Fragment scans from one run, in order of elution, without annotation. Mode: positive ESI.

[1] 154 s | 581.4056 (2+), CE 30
87.044 (24), 89.059 (100), 101.060 (20), 103.075 (30), 133.085 (53), 147.101 (23), 177.111 (11), 191.129 (14), 243.608 (10), 484.202 (10), 849.131 (11), 962.716 (11), 1013.760 (10), 1141.914 (11)

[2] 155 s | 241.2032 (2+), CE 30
57.070 (3), 58.065 (100), 59.068 (2), 81.070 (16), 84.081 (7), 95.085 (3), 102.127 (6), 123.117 (37), 124.120 (2), 140.143 (10), 151.072 (4), 241.203 (35), 342.263 (70), 343.265 (13)

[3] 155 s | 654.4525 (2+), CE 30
92.010 (38), 101.060 (21), 103.075 (36), 119.841 (13), 127.978 (13), 133.085 (100), 147.102 (38), 161.228 (14), 177.111 (15), 191.127 (16), 401.718 (13), 463.233 (14), 475.008 (16), 893.964 (15)

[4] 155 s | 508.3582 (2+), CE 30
73.029 (12), 87.044 (20), 89.060 (100), 92.008 (23), 92.013 (15), 94.070 (11), 101.060 (18), 103.075 (33), 133.086 (56), 147.102 (29), 177.112 (16), 345.160 (11), 564.418 (12), 669.260 (11)

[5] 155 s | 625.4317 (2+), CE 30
87.044 (35), 89.059 (100), 92.011 (28), 101.059 (16), 103.075 (18), 133.085 (73), 147.101 (26), 177.114 (15), 191.128 (24), 216.922 (32), 226.951 (34), 837.497 (16), 885.013 (16), 1106.408 (18)

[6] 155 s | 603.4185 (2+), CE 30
87.044 (27), 89.059 (100), 92.009 (10), 101.059 (15), 103.075 (21), 109.075 (10), 133.085 (67), 147.101 (17), 167.370 (8), 177.111 (18), 191.126 (13), 205.144 (9), 236.787 (8), 1107.303 (8)

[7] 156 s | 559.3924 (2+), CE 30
87.044 (24), 89.059 (100), 92.007 (14), 92.012 (7), 101.059 (24), 103.075 (24), 109.075 (8), 133.086 (49), 144.042 (7), 147.102 (36), 177.112 (16), 191.128 (11), 567.839 (7), 619.424 (7)

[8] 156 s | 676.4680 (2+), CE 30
101.059 (36), 103.075 (31), 116.083 (14), 121.100 (14), 129.091 (15), 133.085 (100), 147.101 (24), 177.112 (13), 215.012 (15), 263.963 (14), 293.195 (16), 697.708 (15), 833.629 (14), 1105.167 (16)

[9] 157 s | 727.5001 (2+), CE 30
109.715 (26), 118.360 (28), 133.085 (100), 133.349 (28), 147.101 (48), 154.094 (27), 191.128 (39), 204.387 (28), 294.674 (27), 508.439 (36), 691.371 (33), 1405.908 (30)

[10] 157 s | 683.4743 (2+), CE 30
101.059 (29), 103.075 (72), 133.087 (100), 147.102 (38), 171.909 (29), 177.112 (51), 184.346 (31), 191.128 (29), 213.946 (26), 226.949 (38), 272.803 (28), 312.917 (32), 577.352 (28), 1088.989 (33)

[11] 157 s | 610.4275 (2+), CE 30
87.044 (22), 89.059 (100), 92.011 (45), 101.060 (24), 103.075 (36), 133.085 (54), 147.101 (27), 177.113 (20), 179.912 (18), 191.128 (25), 336.295 (16), 869.559 (16), 1005.630 (15), 1205.243 (16)

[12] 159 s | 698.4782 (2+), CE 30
101.060 (30), 103.075 (21), 129.091 (18), 131.070 (10), 131.107 (10), 133.085 (100), 145.122 (13), 147.101 (39), 149.120 (8), 177.112 (31), 191.127 (18), 205.143 (9), 221.137 (8), 975.898 (9)

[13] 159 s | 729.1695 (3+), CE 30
159.138 (25), 161.116 (16), 173.116 (19), 177.111 (100), 189.148 (23), 191.126 (49), 203.164 (19), 205.142 (25), 235.153 (24), 641.395 (16), 1121.320 (15), 1427.297 (16), 1609.771 (21), 2048.272 (17)

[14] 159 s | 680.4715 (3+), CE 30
145.122 (54), 147.101 (59), 159.138 (11), 173.116 (11), 177.112 (100), 189.147 (28), 191.127 (61), 203.164 (17), 205.142 (10), 235.153 (16), 337.223 (10), 544.497 (10), 836.787 (10), 1660.994 (12)

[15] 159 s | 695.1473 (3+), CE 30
145.122 (59), 147.101 (63), 159.138 (23), 161.116 (13), 177.112 (100), 189.147 (32), 191.127 (46), 203.163 (24), 205.142 (17), 235.153 (23), 249.168 (15), 527.932 (12), 1052.639 (13), 1146.704 (13)

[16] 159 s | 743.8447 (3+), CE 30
159.137 (25), 161.117 (23), 177.112 (100), 189.148 (32), 191.127 (53), 203.164 (16), 205.143 (11), 221.137 (14), 235.153 (14), 381.245 (11), 427.848 (11), 435.583 (10), 1536.787 (17), 2079.257 (15)

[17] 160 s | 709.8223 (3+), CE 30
147.101 (64), 159.137 (28), 161.116 (14), 173.116 (20), 177.112 (100), 189.148 (37), 191.127 (80), 203.163 (22), 205.142 (22), 221.136 (14), 235.153 (27), 1006.201 (14), 1095.756 (14), 1359.968 (14)

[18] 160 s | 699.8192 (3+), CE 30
145.122 (62), 147.101 (77), 159.137 (32), 161.116 (18), 173.117 (14), 177.112 (100), 189.148 (36), 191.127 (59), 203.164 (24), 205.143 (18), 221.138 (15), 235.153 (18), 249.168 (17), 337.221 (11)

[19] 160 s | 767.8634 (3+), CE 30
159.137 (39), 161.116 (14), 175.132 (14), 177.112 (100), 189.148 (33), 191.127 (78), 203.164 (37), 205.142 (35), 221.138 (29), 235.153 (40), 482.937 (16), 593.016 (14), 1088.285 (15), 1409.692 (17)

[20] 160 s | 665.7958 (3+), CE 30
145.122 (74), 147.101 (82), 159.137 (44), 161.116 (17), 173.115 (26), 177.112 (100), 189.147 (40), 191.127 (78), 203.164 (19), 205.143 (24), 235.153 (29), 323.208 (13), 1104.545 (13), 1517.532 (12)

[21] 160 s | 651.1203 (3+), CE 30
143.106 (12), 145.122 (77), 147.101 (62), 159.137 (26), 161.117 (15), 173.117 (11), 177.112 (100), 189.148 (50), 191.127 (67), 203.164 (20), 205.142 (23), 235.153 (17), 249.168 (13), 1950.093 (13)

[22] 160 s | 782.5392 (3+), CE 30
175.131 (15), 177.111 (100), 189.147 (37), 191.128 (63), 203.164 (33), 205.143 (22), 221.137 (25), 235.153 (25), 549.745 (13), 562.792 (13), 768.719 (13), 800.692 (15), 1159.781 (17), 1937.180 (21)

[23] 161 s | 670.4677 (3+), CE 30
145.122 (78), 147.101 (87), 159.138 (50), 161.116 (19), 173.116 (14), 177.112 (100), 189.147 (47), 191.127 (63), 203.164 (35), 205.142 (23), 221.137 (16), 235.153 (21), 249.170 (13), 293.195 (13)

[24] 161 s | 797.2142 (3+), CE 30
177.112 (100), 189.148 (30), 191.127 (61), 202.725 (14), 203.163 (33), 205.142 (20), 221.138 (15), 249.168 (17), 264.691 (13), 279.180 (15), 280.365 (12), 304.853 (15), 784.964 (17), 950.150 (21)

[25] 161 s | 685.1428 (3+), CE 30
145.122 (63), 147.101 (66), 159.137 (38), 161.117 (15), 175.132 (12), 177.112 (100), 189.148 (32), 191.127 (70), 203.164 (28), 205.144 (26), 221.136 (12), 235.153 (25), 249.169 (19), 1579.176 (11)

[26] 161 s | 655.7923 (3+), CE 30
145.122 (95), 147.101 (88), 159.137 (44), 161.116 (17), 173.117 (13), 175.132 (15), 177.112 (100), 189.148 (51), 191.127 (88), 203.164 (30), 205.142 (33), 235.153 (36), 249.170 (19), 1078.482 (13)

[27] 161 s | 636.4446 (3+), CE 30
131.106 (13), 133.086 (100), 134.088 (7), 145.122 (36), 147.101 (34), 159.137 (18), 161.116 (9), 177.112 (52), 189.148 (20), 191.127 (37), 203.164 (16), 205.142 (11), 235.153 (10), 249.168 (9)

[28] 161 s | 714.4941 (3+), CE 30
147.101 (79), 159.137 (39), 161.116 (21), 175.132 (16), 177.112 (100), 189.148 (37), 191.127 (80), 192.130 (14), 203.163 (29), 205.143 (24), 221.138 (16), 235.153 (27), 249.170 (21), 1253.712 (17)

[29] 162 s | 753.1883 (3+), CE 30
159.137 (58), 161.116 (17), 173.116 (19), 177.112 (100), 189.147 (35), 191.127 (64), 203.163 (20), 205.142 (31), 235.153 (25), 293.195 (14), 690.494 (12), 938.678 (14), 1390.245 (15), 1479.575 (15)

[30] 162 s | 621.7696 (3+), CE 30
129.090 (10), 131.106 (10), 133.086 (100), 145.122 (33), 147.101 (45), 159.137 (19), 161.116 (7), 177.112 (41), 189.147 (16), 191.127 (34), 203.164 (14), 205.142 (13), 235.153 (6), 249.169 (10)

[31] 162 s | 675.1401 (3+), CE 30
145.122 (83), 147.101 (87), 159.137 (54), 161.116 (20), 173.117 (13), 175.132 (14), 177.112 (100), 189.148 (41), 191.127 (82), 203.164 (29), 205.142 (24), 221.138 (17), 235.154 (21), 249.169 (20)

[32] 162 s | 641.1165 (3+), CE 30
133.086 (100), 145.122 (35), 147.101 (49), 159.137 (27), 161.117 (8), 177.112 (41), 189.148 (16), 191.127 (40), 203.164 (13), 205.142 (11), 221.137 (7), 235.153 (14), 249.168 (10), 323.203 (7)

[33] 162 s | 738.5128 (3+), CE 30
159.137 (50), 161.116 (23), 173.116 (17), 177.112 (100), 189.148 (36), 191.127 (67), 203.164 (36), 205.143 (26), 235.153 (36), 504.632 (13), 630.448 (14), 677.714 (13), 819.251 (14), 841.026 (17)

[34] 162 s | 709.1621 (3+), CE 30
147.101 (86), 159.137 (56), 161.117 (17), 175.097 (13), 177.112 (100), 189.148 (33), 191.128 (75), 203.164 (30), 205.143 (34), 221.138 (18), 235.153 (24), 249.170 (17), 1158.806 (11), 2000.396 (13)

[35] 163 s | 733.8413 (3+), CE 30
159.137 (66), 161.116 (31), 173.116 (21), 175.132 (21), 177.112 (100), 189.148 (52), 191.127 (94), 203.164 (53), 205.142 (47), 219.158 (16), 221.137 (18), 235.153 (31), 249.168 (23), 351.241 (15)

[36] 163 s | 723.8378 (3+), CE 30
159.137 (68), 161.117 (17), 173.117 (18), 175.096 (17), 177.112 (100), 189.148 (26), 191.128 (85), 203.164 (37), 205.143 (35), 221.138 (18), 235.154 (21), 249.170 (15), 279.180 (18), 293.195 (18)

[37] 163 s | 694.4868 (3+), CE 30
145.122 (73), 147.101 (100), 159.137 (70), 161.116 (21), 173.116 (12), 177.112 (85), 189.148 (43), 191.127 (80), 203.164 (34), 205.142 (39), 235.153 (24), 249.169 (18), 293.195 (13), 2076.290 (13)

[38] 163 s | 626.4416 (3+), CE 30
129.090 (10), 131.106 (13), 133.086 (100), 145.122 (35), 147.101 (41), 159.137 (28), 161.117 (9), 177.112 (39), 189.147 (16), 191.127 (38), 203.164 (22), 205.142 (16), 235.153 (8), 249.168 (8)

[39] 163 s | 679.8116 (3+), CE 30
145.085 (12), 145.122 (64), 147.101 (100), 159.138 (58), 161.116 (14), 177.112 (96), 189.148 (32), 191.127 (77), 203.163 (40), 205.142 (30), 221.139 (14), 235.153 (30), 249.169 (20), 1625.567 (11)

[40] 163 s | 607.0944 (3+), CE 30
129.090 (11), 131.069 (9), 131.106 (11), 133.086 (100), 134.089 (8), 145.122 (33), 147.101 (40), 159.137 (23), 177.112 (42), 189.147 (13), 191.127 (35), 203.164 (16), 205.142 (16), 235.153 (16)

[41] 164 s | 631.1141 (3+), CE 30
131.106 (20), 133.085 (100), 134.089 (8), 145.122 (44), 147.101 (52), 159.137 (32), 161.117 (11), 177.112 (43), 189.148 (21), 191.127 (38), 203.164 (22), 205.143 (18), 235.154 (12), 249.170 (8)

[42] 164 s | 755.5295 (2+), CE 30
115.111 (10), 117.091 (12), 129.090 (14), 131.106 (13), 133.085 (100), 145.122 (51), 147.101 (46), 159.137 (35), 177.112 (25), 189.148 (17), 191.127 (26), 203.164 (15), 219.158 (7), 1472.797 (7)

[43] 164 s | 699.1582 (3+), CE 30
145.085 (12), 145.122 (74), 147.101 (100), 159.137 (64), 161.116 (24), 177.112 (74), 189.147 (35), 191.127 (66), 203.164 (54), 205.142 (44), 235.153 (27), 249.170 (20), 1449.598 (15), 1869.089 (15)

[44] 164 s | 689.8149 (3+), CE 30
145.122 (80), 147.101 (100), 159.138 (67), 161.116 (22), 175.095 (17), 175.132 (19), 177.112 (95), 189.148 (50), 191.127 (82), 203.164 (45), 205.142 (34), 221.138 (27), 235.153 (37), 249.168 (16)

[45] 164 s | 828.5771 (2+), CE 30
129.090 (14), 131.106 (19), 133.086 (100), 145.122 (40), 147.100 (37), 159.138 (38), 177.111 (26), 189.147 (20), 191.126 (27), 203.164 (24), 205.142 (11), 221.137 (10), 708.817 (12), 974.301 (11)

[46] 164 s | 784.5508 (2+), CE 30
117.090 (15), 129.091 (12), 131.106 (18), 133.085 (100), 145.122 (53), 147.101 (48), 159.137 (42), 177.112 (36), 189.149 (22), 191.128 (30), 203.164 (20), 205.143 (13), 235.152 (11), 581.903 (10)

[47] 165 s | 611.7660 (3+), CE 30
129.090 (10), 131.106 (13), 133.086 (100), 145.122 (36), 147.101 (51), 159.137 (39), 161.116 (14), 177.112 (43), 189.149 (13), 191.127 (39), 203.164 (21), 205.142 (15), 235.153 (12), 293.197 (8)

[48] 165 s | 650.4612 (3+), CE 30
145.122 (81), 147.101 (100), 159.137 (81), 161.116 (24), 173.116 (19), 177.112 (82), 189.148 (36), 191.127 (92), 203.164 (28), 205.142 (49), 217.179 (14), 219.159 (15), 235.153 (24), 249.169 (30)

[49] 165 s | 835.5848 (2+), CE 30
117.091 (13), 129.090 (23), 131.106 (18), 133.086 (100), 145.122 (51), 147.101 (59), 159.137 (68), 161.118 (14), 177.112 (35), 189.149 (12), 191.128 (41), 203.164 (27), 235.154 (11), 484.350 (11)

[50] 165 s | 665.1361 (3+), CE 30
145.122 (64), 147.101 (100), 159.137 (79), 161.117 (19), 177.112 (76), 189.148 (25), 191.127 (84), 203.164 (51), 205.143 (47), 249.169 (17), 279.180 (16), 949.006 (17), 1782.336 (17), 1948.796 (15)

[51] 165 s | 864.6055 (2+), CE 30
129.090 (13), 133.086 (100), 145.122 (51), 147.101 (48), 159.137 (60), 177.111 (26), 189.148 (13), 191.127 (34), 203.164 (34), 205.143 (19), 217.180 (12), 235.153 (13), 249.170 (12), 1336.036 (12)

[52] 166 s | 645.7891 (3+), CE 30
133.085 (100), 145.122 (40), 147.101 (52), 159.137 (33), 161.116 (13), 171.138 (15), 177.112 (35), 189.148 (14), 191.127 (47), 203.164 (20), 205.142 (22), 221.138 (8), 235.154 (11), 249.170 (10)

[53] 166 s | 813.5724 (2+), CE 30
115.110 (10), 117.090 (14), 131.106 (17), 133.086 (100), 145.122 (50), 147.101 (48), 159.137 (56), 161.116 (11), 177.111 (34), 189.147 (17), 191.127 (34), 203.164 (30), 1395.573 (14), 1572.411 (11)

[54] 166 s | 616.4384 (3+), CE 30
129.090 (17), 131.106 (21), 133.086 (100), 145.122 (37), 147.101 (57), 159.137 (46), 161.117 (10), 175.133 (19), 177.112 (42), 189.148 (18), 191.127 (45), 203.164 (23), 205.142 (19), 249.169 (9)

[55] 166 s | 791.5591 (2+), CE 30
117.090 (10), 129.090 (17), 131.069 (9), 131.106 (22), 133.086 (100), 145.122 (47), 147.101 (53), 159.137 (55), 161.117 (9), 177.111 (41), 189.148 (31), 191.127 (43), 203.164 (28), 205.143 (13)

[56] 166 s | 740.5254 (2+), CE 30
103.075 (58), 117.091 (12), 129.090 (19), 131.107 (29), 133.085 (100), 145.122 (65), 147.102 (54), 159.137 (58), 161.117 (11), 177.112 (36), 189.148 (19), 191.128 (37), 203.164 (29), 205.143 (17)

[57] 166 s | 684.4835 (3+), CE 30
145.121 (46), 147.101 (100), 159.137 (61), 161.117 (23), 177.111 (59), 189.147 (30), 191.127 (72), 203.164 (33), 205.142 (38), 235.153 (18), 249.167 (17), 976.413 (16), 1087.252 (14), 1429.451 (16)

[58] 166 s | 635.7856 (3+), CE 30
131.107 (15), 133.086 (100), 145.122 (29), 147.101 (54), 159.138 (48), 175.133 (8), 177.112 (35), 189.148 (15), 191.127 (42), 203.164 (19), 205.143 (26), 219.157 (8), 235.153 (12), 249.169 (10)

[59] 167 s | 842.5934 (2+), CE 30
117.090 (16), 129.090 (12), 131.106 (19), 133.086 (100), 145.122 (46), 147.101 (56), 159.137 (58), 161.116 (18), 177.112 (27), 191.127 (35), 203.164 (22), 205.142 (22), 595.690 (12), 1117.614 (13)

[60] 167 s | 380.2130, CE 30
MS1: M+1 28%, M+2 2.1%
60.081 (3), 88.112 (3), 102.128 (100), 279.093 (12)

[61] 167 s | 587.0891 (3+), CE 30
129.090 (12), 131.106 (17), 133.085 (100), 145.122 (44), 147.101 (61), 159.137 (59), 161.117 (15), 175.133 (9), 177.112 (40), 189.148 (20), 191.127 (52), 203.164 (20), 205.144 (23), 249.169 (10)

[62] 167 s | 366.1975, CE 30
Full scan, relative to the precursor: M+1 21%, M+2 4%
88.112 (100), 92.010 (1), 279.093 (44)

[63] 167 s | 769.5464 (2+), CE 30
115.111 (11), 117.091 (18), 129.091 (15), 131.106 (29), 133.086 (100), 143.107 (11), 145.122 (55), 147.102 (51), 159.138 (55), 177.113 (26), 189.149 (25), 191.127 (31), 203.164 (34), 205.145 (18)

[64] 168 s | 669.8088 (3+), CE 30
145.122 (35), 147.101 (100), 159.137 (65), 161.116 (16), 175.133 (17), 177.112 (72), 189.148 (35), 191.127 (67), 203.163 (36), 205.142 (38), 532.955 (15), 545.838 (14), 876.559 (18), 1450.489 (16)

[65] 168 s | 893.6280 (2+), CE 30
131.106 (18), 133.086 (100), 145.122 (40), 147.101 (54), 159.137 (55), 161.116 (15), 177.111 (26), 189.148 (18), 191.127 (28), 203.163 (28), 293.196 (12), 584.361 (13), 594.347 (13), 689.266 (14)

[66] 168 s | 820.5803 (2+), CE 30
117.090 (12), 131.106 (16), 133.086 (78), 145.122 (34), 147.101 (51), 159.138 (50), 177.111 (26), 189.148 (15), 191.127 (23), 203.164 (22), 205.143 (13), 547.471 (48), 549.488 (100), 1561.871 (12)

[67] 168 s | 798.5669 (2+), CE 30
117.090 (17), 131.106 (22), 133.086 (100), 145.122 (66), 147.101 (69), 159.138 (79), 161.116 (16), 177.111 (31), 189.148 (26), 191.127 (42), 203.164 (44), 205.142 (31), 938.011 (19), 1075.512 (19)

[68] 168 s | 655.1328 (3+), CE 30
145.122 (50), 147.101 (100), 159.137 (90), 161.117 (30), 177.112 (72), 189.149 (34), 191.127 (81), 203.164 (36), 205.142 (50), 235.153 (20), 249.169 (27), 1253.212 (19), 1432.628 (18), 1481.465 (20)

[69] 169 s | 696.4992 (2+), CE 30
101.060 (37), 101.096 (44), 103.075 (69), 117.091 (18), 131.107 (27), 133.085 (100), 145.122 (63), 147.102 (54), 159.138 (73), 177.112 (23), 189.148 (25), 191.128 (37), 203.164 (24), 205.142 (20)

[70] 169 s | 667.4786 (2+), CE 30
92.008 (28), 101.060 (35), 101.096 (55), 103.075 (73), 129.091 (19), 131.107 (23), 133.086 (100), 145.122 (43), 147.101 (49), 159.138 (60), 177.111 (30), 191.129 (36), 203.164 (25), 205.143 (18)

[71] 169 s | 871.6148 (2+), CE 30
133.086 (100), 145.122 (48), 147.101 (53), 159.137 (54), 177.111 (58), 191.126 (36), 203.163 (32), 205.143 (28), 249.170 (19), 460.981 (19), 602.076 (23), 711.290 (21), 1452.002 (27), 1532.211 (23)

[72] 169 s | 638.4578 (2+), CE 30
89.060 (100), 92.011 (14), 101.060 (20), 101.096 (22), 103.075 (37), 115.112 (10), 129.091 (10), 133.085 (51), 145.122 (17), 147.101 (25), 159.137 (29), 177.112 (16), 191.128 (15), 203.164 (12)

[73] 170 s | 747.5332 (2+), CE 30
103.075 (78), 115.111 (14), 131.106 (31), 133.085 (100), 145.122 (54), 147.101 (59), 159.138 (82), 161.117 (16), 177.112 (32), 189.148 (15), 191.127 (33), 203.164 (39), 205.142 (22), 235.152 (15)

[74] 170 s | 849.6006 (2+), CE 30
131.106 (19), 133.086 (100), 145.122 (58), 147.101 (40), 159.137 (47), 177.111 (32), 189.147 (19), 191.127 (32), 203.163 (27), 205.143 (23), 701.464 (22), 909.058 (18), 1089.228 (23), 1524.583 (22)

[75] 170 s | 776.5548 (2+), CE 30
117.090 (16), 129.090 (23), 131.106 (24), 133.086 (100), 145.122 (67), 147.101 (75), 159.137 (90), 161.117 (25), 177.111 (43), 189.148 (27), 191.127 (47), 203.164 (39), 205.142 (21), 1129.499 (21)

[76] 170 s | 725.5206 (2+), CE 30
101.060 (41), 101.096 (38), 103.075 (100), 129.091 (21), 131.107 (31), 133.086 (99), 145.122 (67), 147.102 (71), 159.137 (91), 177.111 (27), 189.148 (23), 191.128 (38), 203.164 (30), 205.143 (24)

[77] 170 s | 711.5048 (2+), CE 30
101.060 (39), 101.096 (26), 103.075 (57), 115.112 (16), 117.091 (13), 129.091 (13), 133.086 (100), 145.122 (34), 147.102 (46), 159.138 (44), 177.112 (36), 191.128 (28), 337.167 (13), 1032.813 (15)

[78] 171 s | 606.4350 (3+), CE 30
131.106 (12), 133.086 (100), 145.122 (24), 147.101 (59), 159.137 (44), 161.116 (15), 177.111 (32), 191.127 (52), 203.164 (19), 205.142 (30), 235.153 (12), 585.663 (14), 825.515 (12), 1086.166 (14)

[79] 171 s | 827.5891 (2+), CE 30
131.106 (19), 133.086 (100), 145.122 (43), 147.102 (62), 159.138 (81), 177.112 (29), 189.147 (18), 191.128 (35), 203.164 (20), 205.145 (21), 629.666 (17), 739.294 (18), 1082.815 (19), 1532.671 (22)

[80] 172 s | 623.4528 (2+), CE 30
87.044 (13), 87.081 (12), 89.060 (100), 101.060 (19), 101.096 (25), 103.075 (50), 133.086 (47), 145.122 (28), 147.101 (32), 159.138 (27), 161.118 (14), 189.150 (11), 191.128 (14), 203.165 (17)

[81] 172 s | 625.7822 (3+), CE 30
133.086 (100), 145.122 (28), 147.101 (65), 159.137 (43), 161.116 (26), 177.111 (47), 191.127 (37), 205.142 (24), 235.153 (21), 406.953 (19), 534.623 (22), 697.081 (20), 1303.361 (21), 1524.338 (23)

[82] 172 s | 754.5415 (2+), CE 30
115.112 (21), 131.107 (15), 133.085 (73), 145.122 (71), 147.101 (66), 159.138 (100), 161.116 (15), 177.111 (37), 189.149 (15), 191.128 (27), 203.164 (36), 205.143 (30), 1485.747 (16), 1504.332 (16)

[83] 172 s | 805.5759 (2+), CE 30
133.085 (92), 145.122 (51), 147.100 (85), 159.137 (100), 177.111 (30), 191.127 (65), 203.164 (30), 205.142 (38), 351.026 (25), 526.917 (29), 840.239 (32), 1138.535 (36), 1202.465 (37), 1283.033 (38)

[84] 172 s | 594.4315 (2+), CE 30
87.044 (16), 89.060 (100), 92.009 (13), 101.060 (17), 101.096 (27), 103.075 (44), 115.111 (14), 131.107 (14), 133.086 (50), 145.122 (20), 147.101 (24), 159.137 (35), 191.127 (18), 203.164 (14)

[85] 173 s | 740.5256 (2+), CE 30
103.075 (49), 117.091 (18), 131.107 (16), 133.086 (100), 145.122 (41), 147.102 (31), 159.139 (50), 163.814 (16), 177.112 (25), 189.148 (16), 191.128 (24), 203.165 (21), 1095.805 (19), 1467.225 (17)

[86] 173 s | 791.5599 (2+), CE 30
131.106 (32), 133.085 (100), 145.122 (60), 147.101 (66), 159.138 (55), 177.112 (26), 225.780 (26), 297.262 (26), 297.966 (27), 694.919 (30), 858.692 (31), 859.028 (29), 1085.211 (40), 1230.467 (37)

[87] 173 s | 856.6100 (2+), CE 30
131.106 (30), 133.085 (70), 145.121 (42), 147.101 (61), 159.137 (100), 191.128 (33), 343.654 (32), 382.126 (31), 386.067 (30), 559.715 (33), 632.267 (32), 650.961 (34), 901.541 (39), 1211.733 (37)

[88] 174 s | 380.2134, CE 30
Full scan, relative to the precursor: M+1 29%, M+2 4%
60.081 (3), 88.112 (2), 102.128 (100), 279.093 (12)

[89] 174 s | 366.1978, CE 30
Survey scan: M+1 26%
88.112 (100), 219.056 (1), 279.093 (42)

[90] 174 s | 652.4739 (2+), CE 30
92.007 (20), 101.059 (55), 101.096 (42), 103.075 (100), 131.106 (21), 133.085 (88), 145.122 (48), 147.101 (65), 159.138 (72), 173.154 (20), 177.112 (19), 191.128 (30), 203.163 (30), 1000.714 (18)

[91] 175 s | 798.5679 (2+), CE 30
131.106 (30), 133.085 (100), 145.122 (41), 147.101 (56), 159.137 (79), 228.925 (35), 365.521 (37), 727.353 (46), 861.774 (52), 885.432 (48), 1032.214 (45), 1079.037 (46), 1088.406 (65), 1172.430 (46)

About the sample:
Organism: Mus musculus
Mass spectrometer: Thermo Q Exactive Orbitrap
Genotype: wild type
Material: differentiated adipocytes (cultured cells)
Treatment: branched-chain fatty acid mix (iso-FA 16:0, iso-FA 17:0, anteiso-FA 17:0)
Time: 96 h
Strain: 3T3-L1
Dose: 100 uM
Project: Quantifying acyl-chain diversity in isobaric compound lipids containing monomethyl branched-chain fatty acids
